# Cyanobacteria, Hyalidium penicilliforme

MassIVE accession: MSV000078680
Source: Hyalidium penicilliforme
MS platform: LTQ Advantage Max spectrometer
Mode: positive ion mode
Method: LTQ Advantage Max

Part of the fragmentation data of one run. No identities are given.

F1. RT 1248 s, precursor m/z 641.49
M/Z        Rel. Int.
207.070    72
221.160    68
247.107    43
289.354    42
323.227    63
343.254    71
377.151    58
401.390    41
483.293    79
531.274    41
538.295    48
549.279    999
563.438    227
565.331    229
566.505    42
581.450    137
582.421    56
597.134    112
598.281    60
609.059    47
623.313    581

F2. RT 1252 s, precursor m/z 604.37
M/Z        Rel. Int.
358.279    264
376.257    371
433.434    49
528.177    43
529.536    103
545.234    51
560.989    56
571.566    62
572.290    283
577.325    52
586.223    999
587.460    48

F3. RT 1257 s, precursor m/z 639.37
M/Z        Rel. Int.
551.474    219
552.351    999
553.349    194
563.367    65
579.316    291
580.291    100
607.226    286
608.171    61
621.355    53

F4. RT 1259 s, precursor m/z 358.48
M/Z        Rel. Int.
164.049    204
173.139    54
177.992    999
192.958    358
194.105    51
258.168    64
326.167    682
340.413    85

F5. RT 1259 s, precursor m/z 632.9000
M/Z        Rel. Int.
290.210    174
361.737    335
372.726    255
404.495    297
422.685    210
514.484    214
515.619    516
530.115    316
531.913    232
533.046    145
545.166    155
553.330    251
556.241    196
557.323    547
558.990    107
574.139    137
575.165    254
588.582    424
589.231    554
599.844    284
600.464    117
601.690    363
603.174    190
605.497    436
610.679    129
614.142    999
614.913    305
615.642    181
